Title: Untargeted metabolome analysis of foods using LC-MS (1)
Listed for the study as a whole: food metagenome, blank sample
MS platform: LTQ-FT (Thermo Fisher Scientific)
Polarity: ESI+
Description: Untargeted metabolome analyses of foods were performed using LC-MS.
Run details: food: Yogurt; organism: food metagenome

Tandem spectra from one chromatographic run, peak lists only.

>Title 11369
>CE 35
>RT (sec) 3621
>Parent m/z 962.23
"ProductMz","RelativeIntensity"
"675.9340","62"
"694.9827","52"
"760.9568","13"
"904.6939","100"
"937.6380","27"
"938.2615","44"
"943.8317","40"

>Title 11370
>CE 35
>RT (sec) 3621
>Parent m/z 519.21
"ProductMz","RelativeIntensity"
"200.0946","28"
"200.9853","35"
"229.2475","33"
"253.2744","52"
"310.9550","37"
"343.1633","52"
"395.2922","39"
"405.1107","29"
"411.1722","15"
"434.8321","100"
"446.2800","31"
"447.9578","52"
"472.6905","46"
"474.4687","44"
"482.9214","88"
"487.4019","12"
"492.1408","22"
"501.6880","71"

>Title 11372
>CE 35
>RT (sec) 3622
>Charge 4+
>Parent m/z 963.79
"ProductMz","RelativeIntensity"
"900.6509","21"
"919.7686","23"
"934.1088","70"
"945.7363","29"
"1037.1057","18"
"1136.8936","24"
"1137.5627","32"
"1207.5326","87"
"1913.0554","28"
"1937.4056","25"
"1940.6810","21"
"1946.0533","100"
"1959.8915","28"
"1964.0945","19"
"1970.0115","29"
"1985.0369","52"
"1987.5458","33"
"1994.1852","36"

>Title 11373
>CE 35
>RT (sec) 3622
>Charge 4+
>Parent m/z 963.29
"ProductMz","RelativeIntensity"
"896.1066","7"
"933.9675","15"
"1207.2043","9"
"1903.9398","16"
"1922.2239","24"
"1925.8170","18"
"1943.7415","20"
"1953.4978","7"
"1959.2620","9"
"1960.7498","8"
"1967.6320","13"
"1969.9364","100"
"1970.8624","27"
"1977.8182","9"
"1979.9244","9"
"1987.8297","21"
"1992.4929","10"
"1999.3362","10"

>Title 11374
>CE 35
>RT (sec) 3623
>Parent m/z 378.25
"ProductMz","RelativeIntensity"
"141.1870","67"
"143.1744","55"
"165.0255","72"
"173.1693","78"
"273.0232","31"
"291.8073","18"
"313.7969","16"
"317.1769","34"
"329.0406","51"
"337.1935","24"
"341.7538","94"
"343.0206","51"
"361.3209","100"

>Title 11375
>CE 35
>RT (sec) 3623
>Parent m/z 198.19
"ProductMz","RelativeIntensity"
"68.9043","23"
"80.9895","51"
"82.9292","71"
"95.0110","29"
"96.0143","20"
"96.9627","100"
"99.9831","42"
"107.0243","56"
"110.9159","39"
"114.0808","22"
"121.0880","63"
"125.0096","21"
"128.1218","22"
"142.1365","22"
"156.2062","24"
"157.0537","22"
"162.9875","21"
"179.9858","54"

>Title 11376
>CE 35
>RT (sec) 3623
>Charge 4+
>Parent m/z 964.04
"ProductMz","RelativeIntensity"
"900.6673","5"
"919.2388","6"
"1796.1102","11"
"1906.2820","5"
"1921.8136","5"
"1923.0182","6"
"1934.2937","5"
"1942.5607","35"
"1955.3373","65"
"1969.6698","15"
"1973.5496","13"
"1980.6901","100"
"1981.3636","9"
"1982.7150","36"
"1985.0978","6"
"1986.4230","12"
"1988.2274","10"
"1999.5632","24"

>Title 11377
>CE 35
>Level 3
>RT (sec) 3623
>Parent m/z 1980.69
"ProductMz","RelativeIntensity"
"1768.4985","5"
"1891.3147","7"
"1893.5317","5"
"1911.5566","11"
"1914.3171","10"
"1927.7209","5"
"1938.0251","7"
"1940.9705","70"
"1943.7532","17"
"1947.1987","23"
"1951.4756","100"
"1952.3489","43"
"1963.0190","22"
"1963.8601","8"
"1970.5181","6"
"1974.8411","9"
"1976.7898","5"
"1979.1831","34"

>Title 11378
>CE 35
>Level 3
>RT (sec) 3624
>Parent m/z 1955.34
"ProductMz","RelativeIntensity"
"1235.7292","10"
"1778.8523","5"
"1854.2170","6"
"1868.7937","26"
"1877.2332","5"
"1899.2839","14"
"1906.7402","7"
"1907.9192","13"
"1909.4648","29"
"1912.9109","100"
"1916.6782","8"
"1927.5056","26"
"1932.4072","7"
"1934.4553","8"
"1940.1885","6"
"1941.3625","9"
"1946.0486","6"
"1950.2236","11"

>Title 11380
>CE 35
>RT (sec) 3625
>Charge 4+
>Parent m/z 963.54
"ProductMz","RelativeIntensity"
"898.8430","8"
"900.5805","9"
"905.5586","8"
"919.6268","7"
"934.2896","14"
"934.9423","8"
"1137.5415","17"
"1207.4771","33"
"1939.0255","7"
"1965.8422","100"
"1967.7465","9"
"1972.9437","11"
"1975.4657","14"
"1983.2820","14"
"1984.1229","8"
"1985.2614","6"
"1989.9342","8"
"1999.5424","7"

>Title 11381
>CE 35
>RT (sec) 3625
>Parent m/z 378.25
"ProductMz","RelativeIntensity"
"121.1021","7"
"141.1287","8"
"148.9169","14"
"170.9766","9"
"177.1027","14"
"179.0613","6"
"193.0660","9"
"199.0753","12"
"208.9993","5"
"221.1746","8"
"269.0486","7"
"288.9693","19"
"328.8181","31"
"342.9478","42"
"346.8949","5"
"360.4455","100"
"361.4036","27"
"368.9943","5"

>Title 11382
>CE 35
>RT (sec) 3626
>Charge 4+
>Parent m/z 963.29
"ProductMz","RelativeIntensity"
"1752.2292","67"
"1881.1238","18"
"1906.6979","17"
"1941.9543","74"
"1950.1539","14"
"1957.8011","21"
"1960.5730","64"
"1970.5255","12"
"1972.2927","13"
"1975.9174","71"
"1976.9323","59"
"1981.3396","26"
"1982.2596","90"
"1985.8917","30"
"1989.9924","21"
"1990.8788","46"
"1999.1239","20"
"1999.8645","100"

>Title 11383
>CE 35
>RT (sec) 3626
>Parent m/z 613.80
"ProductMz","RelativeIntensity"
"200.9403","31"
"293.2202","28"
"373.0771","25"
"395.1542","62"
"397.0695","23"
"421.1633","51"
"506.3500","99"
"514.9604","27"
"523.1838","30"
"541.5862","25"
"546.2646","100"
"555.4786","24"
"569.4883","55"
"572.0325","32"
"577.4048","43"
"593.0854","64"
"595.2921","19"
"601.9432","18"

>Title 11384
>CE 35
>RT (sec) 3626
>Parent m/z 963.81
"ProductMz","RelativeIntensity"
"470.7839","7"
"620.6166","3"
"727.1666","17"
"742.3163","13"
"779.6471","11"
"796.1791","8"
"865.7366","6"
"892.1942","4"
"898.9534","12"
"900.8387","22"
"902.3238","9"
"913.3596","8"
"919.3690","33"
"927.1124","22"
"934.2543","100"
"935.3882","3"
"937.6877","6"
"938.9536","10"

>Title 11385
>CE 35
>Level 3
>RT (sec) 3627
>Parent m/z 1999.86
"ProductMz","RelativeIntensity"
"1819.3962","6"
"1868.4905","5"
"1941.2632","10"
"1956.3684","3"
"1960.4526","4"
"1961.6772","7"
"1963.6423","8"
"1971.1956","8"
"1977.2471","15"
"1982.8025","4"
"1984.3508","9"
"1985.4045","3"
"1988.0908","3"
"1988.9773","7"
"1992.3711","6"
"1995.5828","15"
"1996.6877","100"

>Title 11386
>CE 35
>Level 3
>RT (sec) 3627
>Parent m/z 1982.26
"ProductMz","RelativeIntensity"
"1771.5635","8"
"1793.2488","14"
"1796.3730","10"
"1859.8950","54"
"1873.0095","16"
"1884.4226","11"
"1903.0234","10"
"1904.1057","14"
"1942.1614","16"
"1943.0864","14"
"1947.1392","10"
"1947.8267","20"
"1950.5471","9"
"1963.1060","11"
"1967.4871","100"
"1973.7097","83"
"1978.5491","14"
"1979.6721","14"

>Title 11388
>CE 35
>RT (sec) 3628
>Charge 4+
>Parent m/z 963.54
"ProductMz","RelativeIntensity"
"900.3220","5"
"919.4401","5"
"934.1309","6"
"1036.7747","5"
"1137.4871","3"
"1207.4113","7"
"1378.6313","4"
"1883.0076","3"
"1905.9008","17"
"1940.1824","100"
"1948.5198","4"
"1955.6627","8"
"1957.2996","5"
"1966.4250","6"
"1968.5339","4"
"1973.6105","14"
"1986.9553","19"
"1998.0035","6"

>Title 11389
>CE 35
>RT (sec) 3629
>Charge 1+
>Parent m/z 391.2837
"ProductMz","RelativeIntensity"
"148.9995","100"
"150.0430","31"
"156.9280","16"
"165.1419","16"
"176.1785","14"
"231.9006","13"
"261.1084","46"
"261.8562","30"
"278.9213","43"
"279.9732","42"
"323.3914","13"
"332.1975","15"
"338.7574","13"
"339.3737","14"
"343.3481","35"
"356.9091","20"
"374.3158","33"
"375.2506","14"

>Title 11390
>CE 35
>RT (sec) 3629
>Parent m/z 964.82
"ProductMz","RelativeIntensity"
"552.6919","11"
"585.7458","21"
"624.8827","19"
"701.0236","11"
"717.4210","11"
"737.3354","29"
"742.6368","13"
"827.7020","63"
"829.4857","9"
"849.8220","10"
"882.5340","10"
"900.0468","10"
"901.2224","94"
"902.0301","12"
"906.7231","24"
"920.6316","22"
"934.8759","100"
"935.9805","26"

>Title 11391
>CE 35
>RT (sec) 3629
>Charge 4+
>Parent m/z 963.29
"ProductMz","RelativeIntensity"
"919.4996","10"
"934.0013","12"
"1136.9933","17"
"1195.2764","10"
"1207.3713","27"
"1848.3074","11"
"1910.6136","16"
"1948.3098","12"
"1950.9333","13"
"1954.9495","79"
"1958.5724","16"
"1969.8966","62"
"1974.6158","15"
"1977.6063","25"
"1984.3944","13"
"1988.3317","12"
"1989.6876","22"
"1996.7581","100"

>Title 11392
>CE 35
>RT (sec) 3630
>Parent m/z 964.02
"ProductMz","RelativeIntensity"
"489.3690","13"
"548.1687","27"
"576.4366","9"
"731.1371","24"
"798.0090","24"
"862.6789","9"
"877.7175","9"
"886.7852","25"
"899.7789","10"
"900.6970","25"
"902.1678","18"
"905.8304","14"
"906.5374","13"
"914.0870","9"
"919.5515","48"
"927.4895","12"
"934.2275","100"
"941.6359","10"

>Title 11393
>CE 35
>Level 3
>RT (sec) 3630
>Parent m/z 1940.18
"ProductMz","RelativeIntensity"
"1860.0415","6"
"1884.3074","8"
"1891.6628","8"
"1902.7532","5"
"1909.4143","5"
"1925.9961","4"
"1929.8499","5"
"1934.6438","100"

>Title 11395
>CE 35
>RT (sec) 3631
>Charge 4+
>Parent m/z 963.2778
"ProductMz","RelativeIntensity"
"934.1453","42"
"1037.0613","19"
"1207.0039","30"
"1873.8333","16"
"1897.9254","12"
"1944.9611","18"
"1947.0487","10"
"1955.7356","22"
"1960.0831","22"
"1982.2064","13"
"1983.4382","12"
"1985.4637","11"
"1988.2152","29"
"1992.1691","11"
"1994.8417","28"
"1995.5494","100"
"1998.9342","11"
"1999.8575","38"

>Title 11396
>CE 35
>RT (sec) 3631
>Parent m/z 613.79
"ProductMz","RelativeIntensity"
"265.1816","53"
"274.1445","36"
"405.1490","41"
"432.3256","100"
"433.0268","71"
"442.3462","42"
"449.9612","39"
"465.3459","52"
"487.2974","47"
"509.4438","67"
"534.6829","75"
"541.7903","51"
"552.2640","78"
"555.4059","47"
"576.2736","60"
"578.1788","42"
"595.2433","45"
"596.5520","47"

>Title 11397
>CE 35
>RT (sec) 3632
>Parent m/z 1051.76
"ProductMz","RelativeIntensity"
"509.4990","23"
"585.9882","11"
"961.6804","15"
"1005.0026","58"
"1020.3438","55"
"1032.0841","24"
"1032.7272","42"
"1033.9556","100"

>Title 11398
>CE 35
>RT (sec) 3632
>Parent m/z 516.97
"ProductMz","RelativeIntensity"
"195.1734","10"
"239.1113","8"
"331.3780","20"
"343.7429","10"
"365.3744","16"
"369.9520","29"
"381.0250","22"
"385.2246","19"
"386.3137","7"
"404.3993","26"
"435.3770","22"
"442.1729","38"
"468.5645","60"
"472.2531","79"
"481.2391","53"
"498.2491","100"
"499.0625","86"

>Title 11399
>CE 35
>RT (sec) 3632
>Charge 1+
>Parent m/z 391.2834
"ProductMz","RelativeIntensity"
"124.8514","15"
"136.9937","18"
"149.0178","100"
"150.0264","42"
"150.9721","15"
"167.9188","25"
"186.1869","23"
"207.0315","21"
"261.1629","69"
"279.9133","94"
"289.2740","20"
"303.2633","20"
"316.3165","24"
"325.3612","30"
"343.2583","91"
"357.0833","29"
"374.3461","53"
"375.0113","49"

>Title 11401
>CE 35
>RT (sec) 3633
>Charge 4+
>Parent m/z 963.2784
"ProductMz","RelativeIntensity"
"900.7980","18"
"919.4982","31"
"934.1782","98"
"991.0744","14"
"1037.3042","30"
"1094.7046","17"
"1137.2560","29"
"1151.7811","16"
"1207.4443","46"
"1293.3636","26"
"1815.1351","25"
"1869.8634","37"
"1961.7736","16"
"1964.6736","19"
"1979.7640","100"
"1981.1964","41"
"1992.7327","54"
"1997.8635","24"

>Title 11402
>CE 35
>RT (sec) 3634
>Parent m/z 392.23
"ProductMz","RelativeIntensity"
"146.8705","12"
"149.0310","60"
"150.0234","22"
"166.9007","23"
"167.8372","22"
"179.0408","11"
"237.1325","11"
"260.9877","20"
"279.2368","18"
"280.1059","54"
"311.0911","12"
"325.2922","36"
"329.1876","13"
"343.0828","10"
"344.2847","19"
"351.2590","12"
"374.2670","100"
"374.9608","14"

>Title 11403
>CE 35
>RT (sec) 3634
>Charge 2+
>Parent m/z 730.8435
"ProductMz","RelativeIntensity"
"501.2382","37"
"533.2938","66"
"609.1093","100"
"1020.7318","77"
"1400.7499","26"
"1404.7111","70"

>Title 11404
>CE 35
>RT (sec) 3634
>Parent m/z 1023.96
"ProductMz","RelativeIntensity"
"797.7982","22"
"874.9250","15"
"955.0170","93"
"957.2178","67"
"959.2852","44"
"977.6198","51"
"1000.0021","15"
"1003.0078","17"
"1004.5059","69"
"1005.3096","100"
"1013.6058","26"

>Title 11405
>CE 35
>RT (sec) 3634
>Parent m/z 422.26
"ProductMz","RelativeIntensity"
"193.0380","57"
"222.7599","42"
"337.0234","83"
"368.9211","100"
"390.8496","42"
"404.4805","35"

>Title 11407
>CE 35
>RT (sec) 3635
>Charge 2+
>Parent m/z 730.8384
"ProductMz","RelativeIntensity"
"251.1108","16"
"536.3453","22"
"623.2437","20"
"635.5219","27"
"638.8126","45"
"649.2159","15"
"680.5096","40"
"713.1284","20"
"722.7354","17"
"794.0203","57"
"797.7234","17"
"854.5384","36"
"856.0482","26"
"875.9937","32"
"897.4844","100"
"980.4334","27"
"981.7927","78"
"1071.7528","26"

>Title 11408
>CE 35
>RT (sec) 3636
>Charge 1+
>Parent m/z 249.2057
"ProductMz","RelativeIntensity"
"116.8408","16"
"173.0307","100"
"175.0892","6"
"193.2175","3"
"230.9552","15"

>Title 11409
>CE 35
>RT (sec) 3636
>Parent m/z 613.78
"ProductMz","RelativeIntensity"
"261.2361","58"
"435.2648","92"
"459.2745","82"
"507.5370","48"
"529.4146","100"
"594.5420","93"
"595.5236","92"

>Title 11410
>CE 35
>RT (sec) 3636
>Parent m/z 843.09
"ProductMz","RelativeIntensity"
"274.7204","100"
"322.0696","10"
"681.1298","19"
"753.1683","10"
"757.0624","40"
"769.3237","8"
"789.2630","22"
"806.3777","6"
"825.0728","7"

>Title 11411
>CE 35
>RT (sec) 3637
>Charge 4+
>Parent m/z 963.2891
"ProductMz","RelativeIntensity"
"934.2372","15"
"1038.1128","8"
"1207.7861","10"
"1900.6669","27"
"1924.4069","94"
"1942.2465","21"
"1946.5524","18"
"1949.8287","10"
"1967.6917","8"
"1968.6862","48"
"1970.7253","15"
"1974.8607","10"
"1976.5421","16"
"1994.8759","100"
"1995.7123","14"
"1997.0032","45"
"1999.0365","42"
"1999.8738","34"

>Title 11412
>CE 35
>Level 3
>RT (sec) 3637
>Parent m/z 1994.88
"ProductMz","RelativeIntensity"
"1890.3928","13"
"1913.1296","8"
"1943.7661","9"
"1953.6790","5"
"1956.9075","3"
"1965.0369","4"
"1966.6562","5"
"1969.2212","4"
"1981.7913","4"
"1986.7268","100"
"1987.4065","6"
"1988.9280","10"
"1989.9973","7"

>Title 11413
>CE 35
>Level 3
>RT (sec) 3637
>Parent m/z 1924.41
"ProductMz","RelativeIntensity"
"1694.1406","4"
"1809.8022","6"
"1858.5203","10"
"1863.5459","28"
"1865.2278","11"
"1876.6663","27"
"1878.0164","6"
"1899.9731","11"
"1910.9407","33"
"1915.1704","17"
"1915.9062","100"
"1921.4832","4"

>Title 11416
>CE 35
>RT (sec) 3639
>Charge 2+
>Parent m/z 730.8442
"ProductMz","RelativeIntensity"
"443.2313","34"
"569.4256","37"
"599.1345","33"
"608.5101","31"
"655.5959","23"
"686.1006","45"
"712.6046","88"
"713.3433","27"
"719.8390","52"
"827.5406","37"
"855.0186","38"
"872.2242","58"
"873.2443","61"
"884.3816","27"
"897.7830","34"
"990.6335","51"
"1015.3839","100"
"1152.6118","39"

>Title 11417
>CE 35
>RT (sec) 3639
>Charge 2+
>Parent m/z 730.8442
"ProductMz","RelativeIntensity"
"230.2321","19"
"520.9330","10"
"558.4567","16"
"568.0822","17"
"659.7010","15"
"668.2116","15"
"684.4828","22"
"685.9075","31"
"688.6545","19"
"702.3510","19"
"703.8271","53"
"712.2482","85"
"719.6296","22"
"732.7284","10"
"822.9581","20"
"850.8321","70"
"872.0441","100"
"897.4140","22"

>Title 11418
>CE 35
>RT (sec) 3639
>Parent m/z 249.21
"ProductMz","RelativeIntensity"
"114.8972","25"
"116.9726","10"
"172.8793","100"
"175.0058","5"
"191.0633","4"
"193.1563","6"
"207.2307","4"
"220.8569","6"
"231.0513","17"

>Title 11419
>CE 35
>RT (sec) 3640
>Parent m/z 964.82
"ProductMz","RelativeIntensity"
"508.4554","9"
"688.0568","11"
"732.3594","15"
"772.9577","9"
"787.8760","12"
"792.8776","10"
"830.6232","35"
"843.5751","11"
"878.1618","18"
"901.0527","51"
"906.8836","15"
"907.5084","24"
"909.5012","29"
"912.0615","12"
"921.5109","19"
"927.9965","46"
"934.7717","100"
"935.5395","19"

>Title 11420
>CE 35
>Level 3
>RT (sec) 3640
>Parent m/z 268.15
"ProductMz","RelativeIntensity"
"212.0046","100"
"252.1832","6"

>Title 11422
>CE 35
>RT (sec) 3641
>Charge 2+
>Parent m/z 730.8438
"ProductMz","RelativeIntensity"
"679.4678","30"
"690.6055","47"
"713.1902","22"
"795.2614","6"
"799.0323","55"
"854.3396","100"
"898.0162","65"
"916.3130","7"
"979.6992","45"
"1023.6182","7"
"1053.7146","7"
"1369.9531","21"

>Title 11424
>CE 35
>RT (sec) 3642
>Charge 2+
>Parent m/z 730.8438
"ProductMz","RelativeIntensity"
"279.2086","16"
"447.4429","12"
"474.6573","18"
"512.4316","16"
"525.1667","13"
"595.1788","13"
"608.5662","35"
"633.2209","12"
"677.1286","15"
"685.4944","17"
"713.9894","25"
"850.8336","51"
"864.4666","71"
"872.1768","100"
"876.5775","12"
"950.7814","13"
"979.9907","30"
"1014.9875","36"

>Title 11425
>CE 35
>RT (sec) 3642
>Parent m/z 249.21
"ProductMz","RelativeIntensity"
"100.9010","5"
"116.9589","10"
"173.0332","100"
"174.9389","9"
"189.1269","8"
"190.9182","7"
"205.1711","5"
"231.0709","34"

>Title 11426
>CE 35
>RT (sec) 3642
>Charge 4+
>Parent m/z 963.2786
"ProductMz","RelativeIntensity"
"934.9326","10"
"1138.1981","25"
"1208.4913","24"
"1916.9576","57"
"1920.5538","12"
"1927.7341","32"
"1947.4255","18"
"1956.7664","22"
"1959.0082","35"
"1969.5304","88"
"1972.6721","71"
"1974.1053","28"
"1981.2401","15"
"1985.5969","100"
"1986.8030","62"
"1989.6229","16"
"1995.2719","40"
"1998.5690","12"

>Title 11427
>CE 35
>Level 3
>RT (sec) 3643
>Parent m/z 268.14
"ProductMz","RelativeIntensity"
"212.0529","100"
"252.0865","4"

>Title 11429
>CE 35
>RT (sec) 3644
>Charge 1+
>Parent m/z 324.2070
"ProductMz","RelativeIntensity"
"212.1174","3"
"268.1609","100"

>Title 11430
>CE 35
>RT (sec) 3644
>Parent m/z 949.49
"ProductMz","RelativeIntensity"
"318.3311","29"
"363.4349","6"
"434.3401","5"
"460.5543","12"
"480.3634","10"
"624.3264","10"
"642.3715","100"
"769.0557","5"
"860.2136","8"
"895.5964","11"
"931.1281","8"
"931.9153","14"

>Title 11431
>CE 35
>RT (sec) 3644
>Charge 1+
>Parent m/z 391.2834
"ProductMz","RelativeIntensity"
"148.9090","59"
"149.9731","31"
"159.0683","12"
"166.9466","24"
"170.8346","11"
"219.2207","16"
"260.9214","48"
"264.2298","17"
"279.0160","24"
"279.9401","34"
"325.0096","27"
"335.8442","12"
"343.2865","39"
"346.2614","16"
"356.6951","24"
"361.3766","12"
"374.2863","100"
"375.0320","27"

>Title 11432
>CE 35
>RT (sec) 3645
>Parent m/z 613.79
"ProductMz","RelativeIntensity"
"249.1316","9"
"277.2029","26"
"309.0882","14"
"367.2421","7"
"383.1080","10"
"423.2839","25"
"489.3625","7"
"509.5259","17"
"515.3538","33"
"563.5477","100"
"567.0120","16"
"569.1970","19"
"576.7918","10"
"578.6666","11"
"593.2098","18"
"595.1873","36"
"596.3361","30"
"597.4963","21"

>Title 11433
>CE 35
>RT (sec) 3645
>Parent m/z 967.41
"ProductMz","RelativeIntensity"
"954.8333","100"

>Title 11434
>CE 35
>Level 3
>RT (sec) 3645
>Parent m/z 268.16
"ProductMz","RelativeIntensity"
"212.1314","100"
"252.2877","3"

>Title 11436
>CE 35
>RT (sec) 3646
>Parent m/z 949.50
"ProductMz","RelativeIntensity"
"290.2321","4"
"300.3177","5"
"318.3112","17"
"480.5139","14"
"541.4660","3"
"588.4023","8"
"642.5352","100"
"721.2532","3"
"801.0536","4"
"836.9272","13"
"873.5676","5"
"879.1344","4"
"894.8500","10"

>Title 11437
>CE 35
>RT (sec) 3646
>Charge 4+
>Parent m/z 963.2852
"ProductMz","RelativeIntensity"
"900.2842","5"
"905.6017","6"
"919.3670","9"
"933.8036","6"
"1036.8325","11"
"1137.0378","7"
"1207.4724","18"
"1920.3326","6"
"1922.8021","6"
"1941.2146","8"
"1941.8353","22"
"1958.1852","13"
"1959.3998","17"
"1972.9257","9"
"1978.4402","7"
"1982.3893","6"
"1992.2322","100"
"1992.8542","37"

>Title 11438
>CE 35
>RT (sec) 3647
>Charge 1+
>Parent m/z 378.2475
"ProductMz","RelativeIntensity"
"112.9446","12"
"130.9533","11"
"167.0888","19"
"201.0939","11"
"217.0606","12"
"270.8943","17"
"282.9118","12"
"289.2281","24"
"311.1995","17"
"328.7245","11"
"332.1045","18"
"337.0570","13"
"342.8100","36"
"348.4104","13"
"355.6993","14"
"357.1966","17"
"360.0987","77"
"361.0624","100"

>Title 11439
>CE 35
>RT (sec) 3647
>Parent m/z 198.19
"ProductMz","RelativeIntensity"
"68.9167","27"
"81.0346","29"
"82.9581","92"
"92.9429","49"
"94.9675","69"
"96.9091","100"
"99.9600","32"
"106.9724","55"
"108.8796","30"
"110.9698","36"
"113.9068","47"
"121.1239","61"
"125.0760","34"
"128.1084","30"
"142.0682","25"
"163.1839","40"
"170.0496","25"
"180.1539","71"

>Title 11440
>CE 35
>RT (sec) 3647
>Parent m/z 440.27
"ProductMz","RelativeIntensity"
"159.1886","22"
"215.1987","15"
"279.2793","26"
"296.3591","14"
"310.1435","15"
"326.1781","11"
"333.2543","17"
"353.4109","34"
"373.3438","20"
"376.1933","26"
"377.4667","14"
"386.9382","11"
"391.6712","16"
"405.0429","80"
"409.4525","30"
"416.8426","23"
"422.1967","100"
"423.1695","43"
